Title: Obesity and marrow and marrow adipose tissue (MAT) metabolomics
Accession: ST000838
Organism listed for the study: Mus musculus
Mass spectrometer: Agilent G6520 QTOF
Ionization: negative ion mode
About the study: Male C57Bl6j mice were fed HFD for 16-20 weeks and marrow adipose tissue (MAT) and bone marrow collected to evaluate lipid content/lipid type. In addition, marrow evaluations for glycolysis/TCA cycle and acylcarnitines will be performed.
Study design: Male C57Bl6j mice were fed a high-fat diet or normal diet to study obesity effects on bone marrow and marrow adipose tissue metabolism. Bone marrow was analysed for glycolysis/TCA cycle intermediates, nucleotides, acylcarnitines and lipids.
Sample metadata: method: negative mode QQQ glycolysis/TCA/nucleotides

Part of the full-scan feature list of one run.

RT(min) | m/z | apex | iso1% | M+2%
9.29 | 250.983 | 2.1e3 | - | -
9.55 | 234.925 | 2.3e3 | - | -
9.70 | 232.999 | 2.0e3 | - | -
9.87 | 249.032 | 1.3e4 | - | -
9.92 | 288.070 | 1.9e3 | - | -
9.93 | 274.054 | 5.6e3 | - | -
9.95 | 331.104 | 2.0e3 | - | -
9.98 | 232.998 | 2.1e3 | - | -
10.05 | 276.052 | 2.3e3 | - | -
10.07 | 233.002 | 2.1e3 | - | -
10.18 | 345.092 | 5.4e3 | - | -
10.30 | 250.984 | 2.2e3 | - | -
10.45 | 232.995 | 2.0e3 | - | -
10.55 | 329.096 | 1.9e3 | - | -
10.65 | 470.258 | 2.1e3 | - | -
10.81 | 316.065 | 2.3e3 | - | -
10.85 | 347.090 | 2.3e3 | - | -
11.05 | 388.135 | 2.0e3 | - | -
11.06 | 339.037 | 3.3e3 | - | -
11.15 | 325.022 | 7.5e3 | - | -
12.01 | 330.923 | 2.1e3 | - | -
12.04 | 503.277 | 1.9e3 | - | -
12.19 | 292.894 | 2.6e3 | - | -
12.87 | 256.239 | 2.1e3 | - | -
13.33 | 540.057 | 2.1e4 | 19 | 5
13.68 | 249.977 | 3.9e3 | - | -
13.70 | 515.284 | 2.1e3 | - | -
13.81 | 314.909 | 1.9e3 | - | -
13.86 | 248.975 | 1.1e5 | - | -
13.96 | 174.957 | 4.0e3 | - | -
14.00 | 290.909 | 2.0e3 | - | -
14.03 | 330.924 | 2.0e3 | - | -
14.54 | 195.813 | 3.8e3 | - | -
14.78 | 330.924 | 2.0e3 | - | -
14.96 | 346.879 | 1.9e3 | - | -
15.09 | 197.810 | 4.7e3 | - | -
15.09 | 162.841 | 4.6e3 | - | -
15.12 | 160.844 | 4.7e3 | - | -
15.12 | 472.253 | 2.0e3 | - | -
15.16 | 327.020 | 3.4e3 | - | -
15.90 | 250.983 | 2.1e3 | - | -
15.92 | 309.105 | 5.1e3 | - | -
15.92 | 330.924 | 2.7e3 | 28 | -
15.94 | 470.259 | 2.9e3 | 40 | -
15.94 | 529.294 | 2.2e3 | - | -
15.95 | 199.807 | 2.5e3 | - | -
15.95 | 164.838 | 1.9e3 | - | -
16.07 | 288.912 | 1.4e4 | - | -
16.09 | 268.904 | 3.0e3 | - | -
16.10 | 330.924 | 2.8e3 | - | -
16.20 | 515.287 | 2.5e3 | - | -
16.24 | 287.914 | 4.9e3 | - | -
16.42 | 370.872 | 2.1e3 | - | -
16.48 | 211.934 | 1.9e3 | - | -
16.57 | 289.912 | 2.4e3 | - | -
16.67 | 501.269 | 2.8e3 | - | -
16.68 | 315.045 | 3.6e3 | - | -
16.75 | 364.892 | 6.3e3 | - | -
16.75 | 219.089 | 2.2e3 | - | -
16.77 | 330.927 | 2.4e3 | - | -
16.80 | 310.905 | 5.4e3 | - | -
16.83 | 291.088 | 5.1e3 | 14 | -
16.85 | 329.033 | 7.3e3 | - | -
16.92 | 225.073 | 1.9e3 | - | -
16.98 | 188.984 | 2.8e3 | - | -
17.01 | 211.058 | 2.5e3 | - | -
17.03 | 187.099 | 2.7e3 | - | -
17.05 | 344.008 | 3.0e3 | - | -
17.10 | 366.890 | 3.5e3 | 29 | -
17.25 | 137.029 | 7.9e4 | - | -
17.25 | 241.004 | 5.1e3 | - | -
17.25 | 74.025 | 4.0e3 | - | -
17.25 | 318.982 | 2.4e3 | - | -
17.26 | 119.019 | 2.1e4 | - | -
17.26 | 133.016 | 1.8e4 | 4 | -
17.28 | 115.005 | 4.2e3 | - | -
17.31 | 250.985 | 1.9e3 | - | -
17.36 | 330.924 | 3.2e3 | - | -
17.40 | 250.982 | 1.9e3 | - | -
17.45 | 138.976 | 2.6e3 | - | -
17.46 | 138.978 | 2.2e3 | - | -
17.50 | 784.152 | 1.2e4 | 34 | 9
17.50 | 664.120 | 2.4e3 | 27 | -
17.63 | 255.825 | 3.0e3 | - | -
17.68 | 229.014 | 3.5e3 | - | -
17.76 | 171.008 | 4.7e3 | - | -
17.83 | 265.045 | 2.0e4 | - | -
17.83 | 259.024 | 4.6e3 | - | -
17.86 | 252.917 | 1.3e4 | - | -
17.86 | 289.034 | 5.3e3 | - | -
17.86 | 348.909 | 4.3e3 | - | -
17.86 | 291.087 | 4.2e3 | - | -
17.86 | 96.964 | 3.8e3 | - | -
17.86 | 363.013 | 2.3e3 | - | -
17.88 | 426.885 | 2.1e3 | - | -
17.89 | 366.928 | 6.1e3 | - | -
17.89 | 290.945 | 2.0e3 | - | -
17.93 | 270.940 | 3.5e3 | 16 | -
17.93 | 198.956 | 2.7e3 | - | -
18.03 | 268.904 | 2.4e3 | - | -
18.04 | 297.825 | 2.4e3 | - | -
18.31 | 360.078 | 5.3e3 | - | -
18.32 | 361.078 | 4.1e4 | - | -
18.32 | 439.055 | 2.4e3 | - | -
18.34 | 346.059 | 9.4e3 | - | -
18.34 | 165.021 | 3.9e3 | - | -
18.36 | 121.031 | 3.3e3 | - | -
18.42 | 199.807 | 1.9e3 | - | -
18.51 | 112.939 | 2.0e3 | - | -
18.52 | 180.860 | 3.0e3 | - | -
18.52 | 336.817 | 3.0e3 | - | -
18.52 | 178.860 | 2.0e3 | - | -
18.54 | 255.830 | 3.8e3 | - | -
18.54 | 334.816 | 2.0e3 | - | -
18.54 | 260.839 | 2.0e3 | - | -
18.56 | 258.838 | 3.3e3 | - | -
18.56 | 256.838 | 2.7e3 | - | -
18.57 | 257.830 | 3.3e3 | - | -
18.69 | 257.822 | 3.2e3 | - | -
18.72 | 268.904 | 2.3e3 | - | -
18.81 | 255.825 | 3.0e3 | - | -
18.86 | 219.848 | 2.0e3 | - | -
18.87 | 325.022 | 5.9e3 | - | -
18.90 | 345.093 | 4.1e3 | - | -
18.95 | 530.321 | 2.3e3 | - | -
19.10 | 505.283 | 1.9e3 | 38 | -
19.17 | 433.299 | 4.9e3 | - | -
19.27 | 346.880 | 2.0e3 | - | -
19.32 | 362.054 | 6.2e3 | 11 | -
19.37 | 134.896 | 4.5e3 | 13 | 38
19.37 | 194.909 | 3.4e3 | - | -
19.58 | 504.299 | 2.2e3 | - | -
19.68 | 407.284 | 3.8e3 | - | -
19.72 | 339.037 | 2.4e3 | - | -
19.72 | 490.285 | 2.0e3 | - | -
19.73 | 327.020 | 2.7e3 | 19 | -
19.85 | 487.287 | 1.2e4 | 35 | -
19.93 | 505.283 | 2.1e3 | - | -
19.95 | 388.136 | 1.9e3 | - | -
19.97 | 274.055 | 2.7e3 | - | -
19.97 | 517.284 | 2.0e3 | - | -
19.98 | 530.323 | 2.4e3 | - | -
20.00 | 275.021 | 2.5e3 | - | -
20.02 | 513.299 | 2.6e3 | - | -
20.07 | 504.297 | 2.4e3 | - | -
20.15 | 473.272 | 1.9e3 | - | -
20.18 | 515.287 | 2.5e3 | - | -
20.20 | 462.273 | 3.0e3 | - | -
20.20 | 444.244 | 2.7e3 | - | -
20.20 | 257.928 | 2.6e3 | - | -
20.25 | 503.280 | 4.5e3 | - | -
20.25 | 620.024 | 3.7e3 | 26 | -
20.26 | 742.072 | 7.2e3 | 31 | 10
20.35 | 196.038 | 2.0e3 | - | -
20.36 | 197.042 | 7.2e4 | - | -
20.36 | 191.022 | 3.4e4 | 9 | -
20.36 | 301.016 | 1.1e4 | 9 | 9
20.36 | 116.027 | 8.3e3 | - | -
20.36 | 294.996 | 5.3e3 | 16 | -
20.36 | 372.974 | 4.9e3 | 21 | 13
20.36 | 111.010 | 3.8e3 | - | -
20.36 | 300.019 | 3.0e3 | - | -
20.36 | 134.037 | 2.2e3 | - | -
20.38 | 378.994 | 9.1e3 | - | -
20.38 | 417.101 | 3.7e3 | - | -
20.38 | 377.997 | 2.8e3 | - | -
20.48 | 635.360 | 2.0e3 | 47 | -
20.50 | 196.980 | 4.5e3 | - | -
20.50 | 327.023 | 2.0e3 | - | -
20.63 | 489.282 | 6.4e3 | - | -
20.71 | 515.288 | 2.1e3 | - | -
20.75 | 461.272 | 9.0e3 | - | -
20.84 | 327.020 | 2.6e3 | - | -
20.86 | 337.902 | 2.3e3 | - | -
21.09 | 289.912 | 2.2e3 | - | -
21.14 | 290.910 | 2.0e3 | - | -
21.39 | 426.025 | 5.8e3 | 15 | -
21.54 | 501.271 | 2.1e3 | - | -
21.61 | 463.271 | 4.0e3 | - | -
21.84 | 345.012 | 5.0e3 | - | -
21.84 | 339.023 | 2.1e3 | - | -
22.01 | 808.124 | 7.6e3 | 32 | 12
22.01 | 403.559 | 4.8e3 | 31 | -
22.01 | 339.034 | 1.9e3 | - | -
22.07 | 268.904 | 2.0e3 | - | -
22.24 | 442.020 | 2.9e3 | - | -
22.39 | 249.032 | 3.9e3 | - | -
22.70 | 249.035 | 4.1e3 | - | -
22.80 | 314.909 | 3.7e3 | - | -
23.00 | 249.034 | 3.2e3 | - | -
23.50 | 364.892 | 7.1e3 | - | -
23.65 | 366.890 | 3.9e3 | - | -
23.81 | 462.273 | 1.9e3 | - | -
23.85 | 505.991 | 1.9e3 | - | -
24.11 | 259.924 | 2.2e3 | - | -
24.19 | 311.911 | 3.0e3 | - | -
24.19 | 211.933 | 1.9e3 | - | -
24.44 | 370.872 | 2.8e3 | - | -
24.91 | 337.902 | 3.1e3 | - | -
25.04 | 336.902 | 1.1e4 | - | -
